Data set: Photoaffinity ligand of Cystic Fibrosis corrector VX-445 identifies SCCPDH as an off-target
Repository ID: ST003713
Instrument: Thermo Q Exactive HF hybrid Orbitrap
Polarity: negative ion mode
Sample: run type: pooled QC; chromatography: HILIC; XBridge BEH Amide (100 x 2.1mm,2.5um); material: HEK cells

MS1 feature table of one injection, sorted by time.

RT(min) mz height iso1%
4.85 305.023 3.4e4 -
4.85 162.998 3.2e4 -
4.86 94.995 5.2e4 -
4.86 455.015 4.0e4 -
4.86 131.009 3.3e4 -
4.86 159.029 3.1e4 -
4.86 154.088 1.4e5 13
4.86 176.997 4.5e4 -
4.86 371.015 3.0e4 -
4.86 463.022 3.0e4 -
4.87 116.928 1.8e5 -
4.87 273.017 4.9e4 -
4.87 381.019 3.9e4 -
4.87 352.186 3.5e4 -
4.87 286.996 3.2e4 -
4.87 128.996 3.1e4 -
4.87 323.014 6.7e4 -
4.87 241.010 5.3e4 -
4.87 232.931 4.3e4 -
4.87 146.965 3.9e4 -
4.87 276.992 3.8e4 -
4.87 487.021 3.1e4 -
4.87 353.005 3.0e4 -
4.88 349.013 4.8e4 -
4.88 300.992 3.5e4 -
4.88 188.997 3.2e4 -
4.88 130.992 4.8e4 -
4.88 233.078 4.6e4 -
4.88 271.052 3.6e4 -
4.88 179.056 3.4e4 -
4.89 269.055 1.1e5 -
4.89 145.014 7.6e4 -
4.89 101.024 3.7e4 -
4.89 143.046 4.0e4 -
4.89 241.113 3.0e4 -
4.90 215.033 6.9e4 -
4.90 160.841 9.5e4 -
4.90 162.839 8.8e4 -
4.90 242.078 3.6e4 -
4.91 154.062 1.0e5 -
4.91 296.074 5.6e4 -
4.91 308.097 4.2e4 -
4.94 219.070 5.3e4 -
4.95 174.029 6.4e4 -
4.95 131.090 3.4e4 -
4.96 285.001 5.1e4 -
4.96 302.991 3.0e4 -
4.96 399.009 3.9e4 -
4.96 259.018 3.0e4 -
4.98 367.003 3.9e4 -
4.98 449.006 3.3e4 -
4.98 188.981 4.5e4 -
4.98 112.040 9.8e4 -
4.98 252.995 5.1e4 -
4.98 220.988 4.4e4 -
4.98 114.019 1.5e5 -
4.98 268.963 9.1e4 11
4.98 156.030 8.4e4 -
4.99 393.053 7.2e4 -
4.99 273.966 1.2e5 -
4.99 132.029 3.5e4 -
4.99 242.028 7.3e4 -
4.99 349.089 7.0e4 20
4.99 202.997 3.6e4 -
5.00 115.003 8.1e4 -
5.00 131.054 4.3e4 -
5.00 235.004 4.1e4 -
5.00 175.038 5.3e4 -
5.00 568.102 6.9e4 29
5.00 256.963 3.0e4 -
5.01 469.781 3.7e4 -
5.02 112.040 7.2e4 -
5.02 139.051 3.1e4 -
5.03 174.050 7.3e4 -
5.03 174.053 3.2e4 -
5.05 264.010 7.6e4 -
5.05 174.033 5.1e4 -
5.05 88.040 1.5e5 -
5.08 132.867 1.3e5 -
5.08 243.062 6.8e4 -
5.08 325.066 4.9e4 -
5.09 162.838 6.7e4 -
5.09 160.841 6.7e4 -
5.10 132.867 1.5e5 -
5.10 280.104 6.6e4 -
5.11 255.905 2.9e4 -
5.12 257.078 7.8e4 14
5.12 136.862 4.6e4 -
5.12 347.047 4.0e4 -
5.12 134.864 1.0e5 -
5.12 227.960 6.8e4 -
5.12 196.022 1.8e5 -
5.12 213.013 8.6e4 -
5.12 430.085 4.9e4 20
5.12 246.934 3.1e4 -
5.13 253.908 4.4e4 -
5.13 308.099 1.1e5 13
5.14 185.993 5.5e4 -
5.16 106.041 3.3e4 -
5.17 116.928 1.9e5 -
